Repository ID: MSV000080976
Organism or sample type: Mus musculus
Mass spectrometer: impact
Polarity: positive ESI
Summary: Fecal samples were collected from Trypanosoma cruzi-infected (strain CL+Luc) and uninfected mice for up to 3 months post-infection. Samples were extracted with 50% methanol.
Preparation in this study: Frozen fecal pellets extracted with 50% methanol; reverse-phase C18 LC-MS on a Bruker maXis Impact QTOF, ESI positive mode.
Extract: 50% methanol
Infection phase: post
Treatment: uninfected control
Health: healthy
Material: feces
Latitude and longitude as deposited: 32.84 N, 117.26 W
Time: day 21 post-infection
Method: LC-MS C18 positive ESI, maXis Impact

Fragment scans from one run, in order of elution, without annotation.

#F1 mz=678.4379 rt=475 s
Very strong (>50%): 678.4358
Medium (5-20%): 175.1368 / 642.4245
Weak (<5%): 108.0931 / 117.0967 / 131.0742 / 233.1763 / 642.9260 / 649.4412 / 676.4250

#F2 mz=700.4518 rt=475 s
Very strong (>50%): 700.4496
Medium (5-20%): 117.0961
Weak (<5%): 131.0747 / 157.1081 / 157.1256 / 175.1374 / 186.1303 / 233.1781 / 671.9463 / 681.4053

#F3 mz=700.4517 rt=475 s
Very strong (>50%): 700.4504
Medium (5-20%): 117.0961
Weak (<5%): 131.0744 / 157.1069 / 175.1368 / 233.1776 / 391.1955 / 449.2361 / 507.2812 / 671.4493

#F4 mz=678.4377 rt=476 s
Very strong (>50%): 678.4362
Medium (5-20%): 175.1372
Weak (<5%): 103.0434 / 108.0910 / 117.0968 / 131.0757 / 157.1100 / 233.1766 / 389.2550 / 649.4301

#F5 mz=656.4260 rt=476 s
Very strong (>50%): 656.4237
Weak (<5%): 117.0961 / 131.0756 / 175.1374 / 233.1785 / 255.1566 / 361.1829 / 620.4083 / 620.9159 / 627.4216

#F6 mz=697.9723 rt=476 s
Very strong (>50%): 117.0954 / 175.1361 / 694.4637
Strong (20-50%): 103.0433 / 157.1268 / 233.1783 / 333.1565 / 389.2561 / 447.2978 / 694.9712

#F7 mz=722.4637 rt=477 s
Very strong (>50%): 722.4645
Medium (5-20%): 117.0953
Weak (<5%): 115.0799 / 157.1073 / 175.1382 / 233.1811 / 313.2019 / 389.2582 / 551.3037 / 667.3835

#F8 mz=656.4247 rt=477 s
Very strong (>50%): 656.4232
Weak (<5%): 117.0959 / 175.1376 / 313.2022 / 419.2251 / 477.2731 / 593.3503 / 620.4120 / 627.4210 / 627.9228

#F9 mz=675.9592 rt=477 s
Very strong (>50%): 117.0959 / 175.1374
Strong (20-50%): 87.0494 / 103.0436 / 233.1795 / 389.2503 / 463.2505 / 579.3392 / 649.4348 / 672.4520

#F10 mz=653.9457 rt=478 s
Very strong (>50%): 117.0958 / 175.1374
Strong (20-50%): 99.0870 / 157.1087 / 233.1784 / 361.1833 / 535.3068 / 627.4209 / 627.9202 / 651.3969

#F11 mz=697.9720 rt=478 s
Very strong (>50%): 117.0955 / 175.1374 / 694.4653
Strong (20-50%): 233.1777 / 623.3641 / 671.4504 / 681.4080 / 694.9622
Medium (5-20%): 115.0808 / 693.9573

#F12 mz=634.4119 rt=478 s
Very strong (>50%): 634.4103
Weak (<5%): 103.0444 / 108.0907 / 117.0964 / 131.0739 / 175.1380 / 598.3999 / 605.4034 / 605.9120 / 631.4509

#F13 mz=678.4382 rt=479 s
Very strong (>50%): 678.4365
Weak (<5%): 117.0959 / 175.1366 / 186.1297 / 233.1804 / 405.2145 / 463.2499 / 637.3775 / 649.4368 / 649.9384

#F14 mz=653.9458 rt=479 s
Very strong (>50%): 103.0436 / 117.0957 / 175.1379 / 477.2671 / 627.4224 / 651.3886
Strong (20-50%): 233.1790 / 361.1847 / 535.3084 / 593.3516

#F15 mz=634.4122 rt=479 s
Very strong (>50%): 634.4098
Medium (5-20%): 117.0963
Weak (<5%): 99.0865 / 175.1364 / 389.2522 / 433.2404 / 491.2865 / 549.3248 / 605.4117 / 607.3700

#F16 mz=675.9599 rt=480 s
Very strong (>50%): 117.0959 / 175.1365 / 405.2104 / 672.4494
Strong (20-50%): 157.1261 / 233.1776 / 347.1708 / 649.4341 / 649.9357 / 672.9497

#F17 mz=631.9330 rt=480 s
Very strong (>50%): 117.0959 / 175.1378 / 605.4083
Strong (20-50%): 103.0429 / 157.1251 / 233.1775 / 375.1995 / 433.2405 / 549.3309 / 607.3640

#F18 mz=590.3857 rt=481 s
Very strong (>50%): 590.3831
Strong (20-50%): 554.3738 / 554.8756
Medium (5-20%): 131.0752 / 555.3782
Weak (<5%): 103.0797 / 117.0953 / 175.1366 / 447.3055 / 555.8784

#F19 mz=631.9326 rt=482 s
Very strong (>50%): 103.0448 / 117.0953 / 175.1366 / 233.1780 / 375.1990 / 433.2444 / 628.4238
Strong (20-50%): 549.3222 / 605.4047 / 605.9145

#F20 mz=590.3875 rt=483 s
Very strong (>50%): 590.3835
Strong (20-50%): 554.3752
Medium (5-20%): 131.0743 / 175.1383 / 411.3631 / 554.8753 / 555.3744
Weak (<5%): 117.0961 / 447.2991 / 587.3766

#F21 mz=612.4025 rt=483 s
Very strong (>50%): 612.3978
Medium (5-20%): 117.0960 / 175.1371
Weak (<5%): 87.0506 / 157.1252 / 279.2396 / 331.1724 / 505.3043 / 583.3959 / 583.8938

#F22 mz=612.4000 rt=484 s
Very strong (>50%): 612.3984
Medium (5-20%): 117.0962
Weak (<5%): 175.1369 / 279.2335 / 313.2034 / 389.2188 / 447.2536 / 505.2940 / 583.3964 / 583.8904

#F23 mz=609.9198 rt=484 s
Very strong (>50%): 117.0949 / 175.1364 / 583.3948 / 583.8977
Strong (20-50%): 389.2179 / 552.0397 / 563.3478 / 606.7137 / 607.0531 / 607.3812

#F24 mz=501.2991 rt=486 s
Very strong (>50%): 499.3412 / 501.2997
Weak (<5%): 498.3646

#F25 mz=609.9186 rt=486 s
Very strong (>50%): 117.0961 / 175.1381 / 325.2139 / 326.2215 / 447.2598 / 447.2937 / 583.3923 / 583.8945 / 606.4061
Strong (20-50%): 233.1799

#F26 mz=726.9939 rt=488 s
Very strong (>50%): 117.0959 / 175.1367
Strong (20-50%): 103.0441 / 157.1083 / 186.1287 / 233.1772 / 389.2510 / 505.3391 / 565.3219 / 723.4850

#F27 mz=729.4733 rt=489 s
Very strong (>50%): 729.4713
Medium (5-20%): 117.0956
Weak (<5%): 157.1077 / 175.1383 / 186.1279 / 233.1766 / 333.1574 / 389.2509 / 565.3218 / 681.4067

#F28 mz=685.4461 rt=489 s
Very strong (>50%): 685.4443
Medium (5-20%): 117.0956
Weak (<5%): 99.0859 / 103.0439 / 175.1362 / 233.1762 / 389.2541 / 535.3120 / 593.3547 / 651.3966

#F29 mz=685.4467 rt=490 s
Very strong (>50%): 685.4458
Medium (5-20%): 117.0957
Weak (<5%): 103.0445 / 175.1376 / 331.2131 / 361.1844 / 419.2271 / 477.2682 / 593.3519 / 651.3977

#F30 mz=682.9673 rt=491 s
Very strong (>50%): 117.0962 / 175.1370
Strong (20-50%): 103.0440 / 233.1777 / 389.2538 / 447.2957 / 477.2672 / 535.3093 / 593.3564 / 679.4590
